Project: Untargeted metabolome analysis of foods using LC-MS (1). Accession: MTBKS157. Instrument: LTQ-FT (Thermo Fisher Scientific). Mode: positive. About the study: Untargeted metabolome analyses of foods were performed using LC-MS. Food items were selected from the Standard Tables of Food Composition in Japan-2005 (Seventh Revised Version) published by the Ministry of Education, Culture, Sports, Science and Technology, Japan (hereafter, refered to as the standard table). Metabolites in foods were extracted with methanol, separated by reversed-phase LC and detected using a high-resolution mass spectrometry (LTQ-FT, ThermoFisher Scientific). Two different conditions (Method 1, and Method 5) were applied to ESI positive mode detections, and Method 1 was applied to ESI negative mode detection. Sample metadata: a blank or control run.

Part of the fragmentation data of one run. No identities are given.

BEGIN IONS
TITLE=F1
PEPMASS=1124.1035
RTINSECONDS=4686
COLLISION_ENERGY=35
316.231 18
449.510 4
810.915 88
1045.313 6
1074.305 100
END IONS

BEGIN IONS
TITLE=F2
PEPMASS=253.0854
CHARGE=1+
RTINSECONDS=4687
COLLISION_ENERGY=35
136.882 7
149.101 8
151.012 100
152.966 8
168.962 7
178.174 10
183.080 11
196.966 7
206.970 7
217.173 22
223.114 7
225.272 37
235.095 60
238.134 29
END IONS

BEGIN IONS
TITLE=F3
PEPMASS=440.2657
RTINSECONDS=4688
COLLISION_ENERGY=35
150.988 10
228.905 14
239.071 8
255.317 7
277.090 9
280.795 9
299.166 8
346.313 8
370.386 12
395.187 11
398.372 8
421.299 29
422.261 100
425.125 8
END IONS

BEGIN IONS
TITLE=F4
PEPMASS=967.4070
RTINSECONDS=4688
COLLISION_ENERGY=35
569.215 13
670.215 53
713.284 56
839.258 20
930.985 100
948.785 34
949.749 62
END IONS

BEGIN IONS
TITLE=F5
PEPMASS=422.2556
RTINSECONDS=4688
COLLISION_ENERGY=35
229.189 22
238.861 23
265.254 54
308.359 20
337.265 87
355.284 45
369.428 23
373.111 71
376.332 25
386.831 38
391.014 41
404.293 100
405.024 61
412.969 23
END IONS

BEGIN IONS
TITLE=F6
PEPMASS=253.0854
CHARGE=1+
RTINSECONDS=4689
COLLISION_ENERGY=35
126.961 11
136.982 12
150.937 90
152.099 27
161.189 10
168.883 8
176.111 9
183.069 12
193.122 8
197.106 26
206.921 11
225.269 48
235.040 100
238.141 30
END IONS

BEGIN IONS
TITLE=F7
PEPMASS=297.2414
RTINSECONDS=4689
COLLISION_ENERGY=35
197.051 4
239.216 10
261.274 5
279.164 100
END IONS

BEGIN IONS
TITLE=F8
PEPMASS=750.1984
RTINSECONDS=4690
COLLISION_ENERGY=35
229.004 100
255.190 22
419.009 41
511.465 30
516.558 29
633.505 33
657.794 21
681.978 25
692.077 22
706.475 34
714.143 35
727.731 41
731.490 29
732.491 43
END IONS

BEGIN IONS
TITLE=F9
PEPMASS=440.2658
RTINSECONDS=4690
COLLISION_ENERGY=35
161.089 19
277.011 17
345.201 20
353.199 35
354.395 13
363.947 27
366.276 25
386.855 15
394.044 16
404.068 25
405.252 13
410.264 16
421.203 12
422.313 100
END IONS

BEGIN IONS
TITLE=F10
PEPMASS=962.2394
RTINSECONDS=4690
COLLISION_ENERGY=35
406.801 62
610.554 7
680.617 6
769.674 75
871.403 33
935.497 100
943.842 22
952.882 70
END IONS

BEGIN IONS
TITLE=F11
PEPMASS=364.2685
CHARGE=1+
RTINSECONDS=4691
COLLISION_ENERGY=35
112.922 14
139.100 19
151.199 26
166.808 14
181.076 19
195.112 14
259.003 38
300.753 24
302.129 25
315.162 17
323.182 27
328.072 20
328.888 25
346.260 100
END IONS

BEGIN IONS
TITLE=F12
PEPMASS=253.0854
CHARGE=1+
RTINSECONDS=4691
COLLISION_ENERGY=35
120.962 11
140.966 18
151.014 100
152.061 11
169.042 9
177.113 10
211.000 19
217.181 47
225.236 32
226.070 15
232.193 28
235.196 87
237.948 28
253.089 78
END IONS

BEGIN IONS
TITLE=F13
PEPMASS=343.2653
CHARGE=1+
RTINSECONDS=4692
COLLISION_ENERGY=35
307.307 4
325.263 100
END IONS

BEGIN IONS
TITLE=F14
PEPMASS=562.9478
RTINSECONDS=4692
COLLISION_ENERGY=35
212.227 17
309.057 21
329.246 17
336.843 16
408.680 28
435.067 17
485.887 21
498.421 16
501.135 22
527.316 18
534.836 29
541.060 26
544.468 81
545.405 100
END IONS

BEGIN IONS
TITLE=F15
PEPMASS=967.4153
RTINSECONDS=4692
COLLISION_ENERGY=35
648.334 29
685.312 42
949.209 100
952.036 76
END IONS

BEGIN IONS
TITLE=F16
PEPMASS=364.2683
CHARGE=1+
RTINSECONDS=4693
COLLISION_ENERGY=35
107.093 10
121.097 13
130.934 10
182.856 9
221.074 9
272.128 9
300.205 22
313.145 11
319.013 11
320.379 21
328.834 21
341.313 24
346.155 100
347.062 12
END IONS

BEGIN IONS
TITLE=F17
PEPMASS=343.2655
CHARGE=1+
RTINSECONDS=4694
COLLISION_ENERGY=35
307.373 5
325.351 100
END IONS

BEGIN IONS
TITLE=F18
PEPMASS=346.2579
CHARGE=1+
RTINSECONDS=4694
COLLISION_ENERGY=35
126.883 13
155.059 16
161.099 14
211.065 13
235.205 18
253.208 58
275.283 100
279.191 14
292.857 13
295.191 14
297.235 28
315.119 25
328.314 53
329.109 74
END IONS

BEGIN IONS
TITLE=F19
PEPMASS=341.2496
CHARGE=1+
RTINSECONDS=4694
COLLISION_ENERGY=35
247.308 5
305.332 3
323.258 100
END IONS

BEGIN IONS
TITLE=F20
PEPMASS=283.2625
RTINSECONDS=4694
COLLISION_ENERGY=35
109.091 5
120.971 5
135.059 4
151.032 6
169.218 5
176.991 4
181.064 5
225.100 10
236.944 4
239.151 4
241.064 7
241.852 5
247.190 18
265.239 100
END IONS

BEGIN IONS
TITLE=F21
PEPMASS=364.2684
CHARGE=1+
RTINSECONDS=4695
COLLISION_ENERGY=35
109.104 10
113.154 9
135.125 13
141.000 9
152.990 11
277.222 11
304.214 9
305.086 30
328.094 15
328.794 18
336.329 16
340.222 8
346.203 100
347.064 41
END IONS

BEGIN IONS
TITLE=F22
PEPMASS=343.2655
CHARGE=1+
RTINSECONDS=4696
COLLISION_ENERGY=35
307.187 4
325.261 100
END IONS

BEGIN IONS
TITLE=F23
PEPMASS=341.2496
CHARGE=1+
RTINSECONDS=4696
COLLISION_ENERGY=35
135.098 3
247.227 6
323.365 100
END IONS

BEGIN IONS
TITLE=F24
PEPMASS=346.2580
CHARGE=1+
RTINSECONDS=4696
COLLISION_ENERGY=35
147.110 18
181.056 12
197.132 18
211.182 15
234.984 13
241.178 12
253.213 12
295.084 14
310.284 21
310.934 44
315.295 10
327.371 24
328.373 100
329.255 10
END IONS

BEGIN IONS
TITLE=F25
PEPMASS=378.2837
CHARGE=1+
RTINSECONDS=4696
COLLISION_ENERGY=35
120.897 17
126.863 12
152.966 18
179.073 20
277.269 16
288.930 22
291.130 12
296.919 12
318.360 18
338.184 16
341.069 16
343.315 37
360.397 100
361.089 39
END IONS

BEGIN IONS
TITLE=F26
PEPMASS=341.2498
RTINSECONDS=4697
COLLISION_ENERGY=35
135.095 3
247.270 6
305.283 4
323.237 100
END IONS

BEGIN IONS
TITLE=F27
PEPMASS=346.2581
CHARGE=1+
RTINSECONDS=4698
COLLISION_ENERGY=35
200.110 10
223.273 13
225.249 10
235.195 27
250.962 12
253.065 16
275.128 34
293.219 48
299.907 12
310.113 35
311.046 53
315.187 32
328.014 100
328.910 71
END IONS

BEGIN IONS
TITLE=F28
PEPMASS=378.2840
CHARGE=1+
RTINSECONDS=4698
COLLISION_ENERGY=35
124.933 16
140.874 10
144.844 19
169.032 16
176.951 10
211.209 16
225.155 10
272.932 35
290.222 11
298.167 17
328.989 19
343.371 15
360.212 100
361.221 82
END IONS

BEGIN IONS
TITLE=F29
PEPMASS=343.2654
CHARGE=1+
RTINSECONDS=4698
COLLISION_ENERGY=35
295.202 4
308.263 4
326.282 100
326.971 5
END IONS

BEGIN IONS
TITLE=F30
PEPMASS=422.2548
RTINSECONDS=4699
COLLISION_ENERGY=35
217.169 16
265.281 41
281.274 13
311.879 11
337.259 31
355.129 25
363.436 9
369.144 31
373.279 57
386.772 23
391.086 15
403.290 22
404.480 100
405.286 30
END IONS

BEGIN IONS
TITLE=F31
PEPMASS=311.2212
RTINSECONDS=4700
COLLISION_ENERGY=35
211.060 3
253.012 7
275.243 13
293.151 100
END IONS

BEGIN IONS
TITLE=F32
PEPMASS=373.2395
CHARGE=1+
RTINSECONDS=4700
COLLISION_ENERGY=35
151.093 5
169.091 6
228.938 12
242.974 10
254.823 5
265.322 11
269.015 5
273.244 6
279.296 16
281.207 5
285.229 4
299.145 11
337.175 4
355.233 100
END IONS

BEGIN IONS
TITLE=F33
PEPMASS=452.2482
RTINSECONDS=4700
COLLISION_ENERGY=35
195.009 41
227.078 41
265.231 35
330.351 38
357.749 56
406.174 84
414.499 27
417.143 31
418.067 28
434.070 100
434.752 45
435.384 68
437.173 62
443.922 28
END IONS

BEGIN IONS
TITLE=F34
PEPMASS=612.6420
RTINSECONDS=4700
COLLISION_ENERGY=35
279.011 29
339.391 17
361.171 41
387.888 62
566.210 10
594.351 100
595.117 53
END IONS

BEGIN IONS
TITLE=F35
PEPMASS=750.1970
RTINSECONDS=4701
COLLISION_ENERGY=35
517.676 29
533.056 17
551.132 14
621.121 21
686.682 54
731.509 100
733.629 36
END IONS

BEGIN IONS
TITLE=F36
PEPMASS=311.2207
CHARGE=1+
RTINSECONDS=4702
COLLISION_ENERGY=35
210.971 4
253.241 7
275.252 13
283.089 3
293.182 100
END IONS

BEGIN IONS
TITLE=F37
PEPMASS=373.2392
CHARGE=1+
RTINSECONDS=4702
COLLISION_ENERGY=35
172.880 5
185.141 5
202.996 5
243.098 4
244.895 4
265.312 14
279.268 16
299.214 10
309.321 4
327.107 10
337.242 10
343.338 4
355.174 100
364.035 5
END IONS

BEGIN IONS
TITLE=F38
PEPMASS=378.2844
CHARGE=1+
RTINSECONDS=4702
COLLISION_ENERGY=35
136.050 7
150.917 6
169.217 10
186.927 7
193.199 7
209.107 7
217.002 12
223.217 8
288.872 12
337.054 7
343.059 13
348.035 8
360.308 100
361.195 69
END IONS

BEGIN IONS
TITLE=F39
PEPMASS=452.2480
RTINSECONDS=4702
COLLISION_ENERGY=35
140.984 17
154.074 16
157.031 13
194.972 20
267.030 15
361.900 14
376.326 21
389.205 13
393.293 15
416.895 26
433.790 100
437.160 14
443.014 16
452.247 21
END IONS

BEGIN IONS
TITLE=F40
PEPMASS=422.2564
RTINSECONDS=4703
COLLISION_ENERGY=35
259.831 38
265.266 100
337.127 52
339.305 23
341.251 29
355.376 73
369.347 34
372.986 78
385.434 25
387.118 70
391.041 30
403.972 91
404.828 66
412.652 25
END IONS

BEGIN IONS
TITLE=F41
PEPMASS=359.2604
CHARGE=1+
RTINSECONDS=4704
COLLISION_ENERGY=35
251.198 14
265.260 9
341.277 100
END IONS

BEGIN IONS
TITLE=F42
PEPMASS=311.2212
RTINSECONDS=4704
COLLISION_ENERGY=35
197.080 3
211.040 5
251.234 3
253.083 8
269.081 4
275.161 16
283.130 5
293.142 100
END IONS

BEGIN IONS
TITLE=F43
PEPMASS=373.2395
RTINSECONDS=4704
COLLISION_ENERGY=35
253.077 6
265.311 11
273.039 6
279.302 32
281.196 33
285.167 7
299.235 7
312.899 8
337.062 8
341.030 9
354.677 19
355.323 100
356.199 6
363.749 16
END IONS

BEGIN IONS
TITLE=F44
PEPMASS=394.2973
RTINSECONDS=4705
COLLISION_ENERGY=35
114.001 19
215.159 20
285.116 37
300.258 15
308.984 19
328.691 35
335.245 15
341.341 11
353.197 18
356.146 12
359.438 25
376.329 100
377.233 60
383.039 21
END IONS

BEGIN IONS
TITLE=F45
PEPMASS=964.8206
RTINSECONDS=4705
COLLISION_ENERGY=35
302.077 8
677.491 24
738.690 21
772.323 13
776.975 100
900.733 48
918.376 19
944.405 38
946.443 46
END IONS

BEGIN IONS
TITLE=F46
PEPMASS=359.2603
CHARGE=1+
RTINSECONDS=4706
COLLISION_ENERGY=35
247.134 5
251.219 16
265.118 7
323.286 5
341.248 100
END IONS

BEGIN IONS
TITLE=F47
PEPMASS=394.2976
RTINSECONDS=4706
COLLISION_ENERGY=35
239.210 13
240.919 8
248.234 8
271.126 10
329.354 8
331.410 11
335.213 12
341.372 100
344.188 19
345.279 28
351.349 15
358.910 47
376.177 99
377.257 100
END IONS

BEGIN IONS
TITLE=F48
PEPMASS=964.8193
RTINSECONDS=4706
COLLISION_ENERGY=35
496.263 34
780.097 87
855.187 21
861.567 38
881.381 37
946.204 92
946.928 100
END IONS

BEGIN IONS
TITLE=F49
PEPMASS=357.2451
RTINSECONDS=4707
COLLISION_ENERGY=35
241.972 5
245.202 7
263.152 7
339.223 100
END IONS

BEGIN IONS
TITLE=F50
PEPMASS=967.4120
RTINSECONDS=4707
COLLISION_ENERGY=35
397.055 10
695.977 44
860.478 13
868.372 100
918.768 31
949.069 61
END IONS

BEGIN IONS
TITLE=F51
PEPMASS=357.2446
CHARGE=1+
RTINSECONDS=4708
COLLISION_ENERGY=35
251.266 10
265.263 7
291.293 4
323.183 4
341.255 100
END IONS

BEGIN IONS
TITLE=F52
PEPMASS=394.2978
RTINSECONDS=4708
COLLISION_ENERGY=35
140.978 19
348.145 64
349.958 57
377.375 100
END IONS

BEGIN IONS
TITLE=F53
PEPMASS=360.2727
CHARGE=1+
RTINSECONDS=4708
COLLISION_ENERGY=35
109.130 6
163.136 11
164.995 10
168.102 5
172.999 14
205.186 5
252.120 8
274.978 6
283.146 7
293.186 13
295.200 6
329.018 6
342.318 100
343.315 6
END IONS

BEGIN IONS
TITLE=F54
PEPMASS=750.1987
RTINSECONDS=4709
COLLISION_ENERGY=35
275.749 12
346.325 8
399.335 34
552.464 22
576.798 31
619.209 43
652.091 16
658.317 15
676.891 14
704.151 93
705.508 21
706.338 100
707.122 32
733.824 29
END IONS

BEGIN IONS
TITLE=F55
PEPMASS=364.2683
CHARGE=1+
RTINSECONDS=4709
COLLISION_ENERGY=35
165.017 8
177.181 10
220.111 10
277.203 10
280.970 9
291.257 8
305.255 14
323.701 14
329.671 27
340.190 11
342.044 13
347.347 100
355.963 10
356.895 10
END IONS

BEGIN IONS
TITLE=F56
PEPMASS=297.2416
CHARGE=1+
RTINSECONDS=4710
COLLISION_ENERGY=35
169.046 5
196.878 8
239.107 8
261.165 4
279.139 100
END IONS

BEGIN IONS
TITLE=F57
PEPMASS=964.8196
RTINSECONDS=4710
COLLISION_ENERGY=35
482.904 18
548.985 100
663.353 53
768.283 75
813.229 16
886.542 72
END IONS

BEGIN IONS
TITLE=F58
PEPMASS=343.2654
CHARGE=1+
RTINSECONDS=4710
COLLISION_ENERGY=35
295.266 4
308.291 3
313.117 4
325.127 6
326.255 100
327.143 7
END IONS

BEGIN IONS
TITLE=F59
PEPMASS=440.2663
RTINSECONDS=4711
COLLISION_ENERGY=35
189.065 13
231.026 15
255.070 14
263.280 23
328.358 15
346.304 25
353.351 10
369.281 12
381.340 13
404.894 49
409.078 10
418.460 12
422.012 100
423.276 43
END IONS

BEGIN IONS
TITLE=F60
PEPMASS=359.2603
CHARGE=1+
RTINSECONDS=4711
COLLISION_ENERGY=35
161.178 11
164.953 13
179.049 13
183.017 16
211.059 23
235.218 14
239.241 12
275.274 15
293.297 17
307.130 14
325.021 15
341.679 24
342.285 100
343.122 33
END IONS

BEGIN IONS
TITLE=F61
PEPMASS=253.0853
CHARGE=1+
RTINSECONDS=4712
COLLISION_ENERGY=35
119.156 15
150.924 100
155.122 10
161.034 9
170.003 13
175.003 41
183.063 11
190.017 11
195.146 33
211.171 21
217.220 58
235.125 87
238.165 19
238.906 17
END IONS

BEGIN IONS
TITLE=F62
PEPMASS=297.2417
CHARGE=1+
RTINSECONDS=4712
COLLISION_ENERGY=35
196.977 3
239.180 9
261.179 5
279.244 100
END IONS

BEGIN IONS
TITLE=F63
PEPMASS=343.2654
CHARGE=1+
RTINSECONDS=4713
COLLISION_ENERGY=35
295.218 8
313.264 3
326.208 100
327.140 11
END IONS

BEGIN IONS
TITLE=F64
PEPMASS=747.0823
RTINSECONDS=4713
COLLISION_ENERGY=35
429.886 48
478.464 67
489.307 90
508.379 45
632.534 53
683.268 100
694.348 26
700.902 75
703.376 37
729.315 19
730.335 35
END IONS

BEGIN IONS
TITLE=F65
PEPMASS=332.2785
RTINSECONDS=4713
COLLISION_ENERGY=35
113.062 15
128.967 11
138.962 28
146.961 10
176.943 20
190.090 30
238.179 30
255.037 33
279.303 31
281.972 25
282.876 21
314.125 54
315.024 100
323.341 13
END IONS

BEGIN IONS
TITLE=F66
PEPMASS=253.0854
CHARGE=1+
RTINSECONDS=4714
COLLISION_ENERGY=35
129.027 11
151.065 100
168.876 6
178.945 5
192.167 6
193.237 6
195.187 10
197.029 9
211.015 7
217.232 25
225.138 58
231.936 7
235.247 48
237.919 29
END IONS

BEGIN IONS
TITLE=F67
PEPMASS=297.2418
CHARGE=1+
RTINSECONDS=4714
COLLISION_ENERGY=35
197.143 4
237.275 8
239.099 8
253.214 4
261.198 8
279.228 100
END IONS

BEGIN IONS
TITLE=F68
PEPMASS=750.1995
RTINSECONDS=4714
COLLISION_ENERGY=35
278.331 36
382.996 15
420.053 13
460.434 15
667.934 28
675.811 36
688.070 17
689.824 16
706.804 39
708.828 71
709.479 56
723.401 10
727.315 56
732.239 100
END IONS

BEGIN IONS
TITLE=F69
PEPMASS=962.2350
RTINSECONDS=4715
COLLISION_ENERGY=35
582.450 74
831.301 100
915.682 36
917.910 78
939.526 69
943.692 26
END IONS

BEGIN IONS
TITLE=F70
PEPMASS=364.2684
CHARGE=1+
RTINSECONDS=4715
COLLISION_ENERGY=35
133.950 10
144.961 12
177.889 13
235.280 21
236.118 12
237.095 33
281.079 13
283.155 17
305.203 21
314.830 41
321.094 37
324.081 25
339.209 10
347.168 100
END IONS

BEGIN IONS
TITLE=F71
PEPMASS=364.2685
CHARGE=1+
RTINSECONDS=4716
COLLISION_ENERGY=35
121.104 26
127.004 34
151.065 15
152.028 18
172.919 17
181.011 17
268.007 14
297.314 17
323.038 16
326.094 15
328.015 35
329.012 15
346.145 100
347.096 57
END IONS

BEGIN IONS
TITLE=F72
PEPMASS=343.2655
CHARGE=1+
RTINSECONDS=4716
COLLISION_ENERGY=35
325.258 100
END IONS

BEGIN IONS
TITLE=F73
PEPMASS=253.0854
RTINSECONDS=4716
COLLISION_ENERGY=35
108.995 16
119.050 18
137.083 15
141.003 17
150.957 100
152.078 14
159.060 14
161.192 23
197.180 24
210.243 26
211.158 41
217.170 48
225.210 97
235.287 74
END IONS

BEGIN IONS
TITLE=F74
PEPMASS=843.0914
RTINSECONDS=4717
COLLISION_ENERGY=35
434.171 39
435.323 65
488.573 32
535.606 71
646.479 32
681.359 53
682.469 47
754.110 36
769.345 49
772.876 60
798.287 76
805.895 58
806.933 75
824.598 100
END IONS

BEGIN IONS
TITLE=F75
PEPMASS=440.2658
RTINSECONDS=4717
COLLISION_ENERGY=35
226.226 22
234.993 21
243.217 17
280.959 22
341.902 17
349.219 19
353.264 38
369.423 18
404.914 19
417.101 30
418.233 20
420.354 29
422.130 100
423.219 52
END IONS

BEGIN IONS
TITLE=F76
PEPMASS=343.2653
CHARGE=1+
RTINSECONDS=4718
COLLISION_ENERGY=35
307.266 3
325.242 100
END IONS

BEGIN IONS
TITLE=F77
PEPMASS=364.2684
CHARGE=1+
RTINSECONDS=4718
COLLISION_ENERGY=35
123.037 16
127.062 20
130.868 16
140.977 17
151.025 13
161.136 13
184.888 15
211.145 18
237.085 13
277.241 15
304.918 18
319.866 15
346.137 100
347.216 25
END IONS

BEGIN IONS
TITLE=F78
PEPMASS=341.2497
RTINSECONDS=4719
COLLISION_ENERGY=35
247.276 3
305.270 4
323.344 100
END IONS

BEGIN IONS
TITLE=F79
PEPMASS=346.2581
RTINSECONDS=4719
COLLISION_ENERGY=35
171.089 36
191.084 27
210.988 29
217.085 31
235.246 35
239.133 46
241.186 26
275.220 53
293.086 34
295.271 38
297.200 27
310.053 58
311.027 100
327.685 66
END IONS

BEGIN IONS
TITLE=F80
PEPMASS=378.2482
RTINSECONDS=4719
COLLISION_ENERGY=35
123.032 22
135.044 12
138.999 13
145.027 20
150.907 9
165.168 11
205.224 11
288.960 24
291.257 9
343.184 43
359.444 62
360.405 100
361.162 67
369.209 30
END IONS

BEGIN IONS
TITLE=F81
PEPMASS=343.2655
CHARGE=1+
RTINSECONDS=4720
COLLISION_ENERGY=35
307.243 3
325.258 100
END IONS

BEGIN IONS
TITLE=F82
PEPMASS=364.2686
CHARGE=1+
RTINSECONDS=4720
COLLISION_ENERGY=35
136.962 11
166.945 8
173.134 14
235.223 11
237.249 13
259.189 13
277.223 24
295.242 8
319.200 11
323.017 15
328.883 13
346.155 100
347.260 13
355.311 8
END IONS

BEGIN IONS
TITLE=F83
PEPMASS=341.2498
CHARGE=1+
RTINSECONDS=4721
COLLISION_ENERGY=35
247.223 4
305.208 5
323.238 100
END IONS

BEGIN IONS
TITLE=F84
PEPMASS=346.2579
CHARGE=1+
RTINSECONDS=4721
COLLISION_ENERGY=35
163.024 20
169.057 26
174.828 18
193.010 21
211.204 36
213.027 21
233.028 18
253.194 29
275.281 44
293.084 63
297.085 20
310.073 100
310.731 66
311.339 34
END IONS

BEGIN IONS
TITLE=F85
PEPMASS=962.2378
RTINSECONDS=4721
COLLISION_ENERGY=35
555.435 78
795.309 12
913.183 16
918.630 100
END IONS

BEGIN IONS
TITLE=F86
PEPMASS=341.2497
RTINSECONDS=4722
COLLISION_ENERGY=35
247.180 4
323.364 100
END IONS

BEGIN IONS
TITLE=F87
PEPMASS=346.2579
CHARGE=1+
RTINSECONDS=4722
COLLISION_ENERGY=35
155.141 10
179.217 20
181.081 12
223.060 14
234.896 34
251.268 11
253.140 43
275.331 37
284.933 12
293.138 41
311.162 12
314.198 10
328.157 90
329.126 100
END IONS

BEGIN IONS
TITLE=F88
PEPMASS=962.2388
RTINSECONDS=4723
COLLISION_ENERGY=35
404.229 52
470.668 90
669.195 67
820.052 40
926.558 100
944.166 53
END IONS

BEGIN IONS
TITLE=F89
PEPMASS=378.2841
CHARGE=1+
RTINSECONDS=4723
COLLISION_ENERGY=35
136.874 13
145.146 26
177.187 22
245.232 17
288.992 40
295.226 39
321.147 27
328.076 13
332.200 20
342.725 53
343.360 16
360.090 77
361.102 100
368.939 16
END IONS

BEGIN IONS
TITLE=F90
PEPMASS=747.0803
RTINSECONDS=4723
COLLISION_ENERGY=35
270.842 34
281.047 21
413.319 22
471.373 52
526.141 65
544.406 35
626.612 31
645.871 28
648.237 94
679.876 21
689.349 39
692.830 44
702.667 58
720.892 100
END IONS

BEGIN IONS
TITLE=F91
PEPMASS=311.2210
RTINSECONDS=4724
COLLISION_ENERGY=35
213.122 4
253.200 4
275.197 22
293.261 100
END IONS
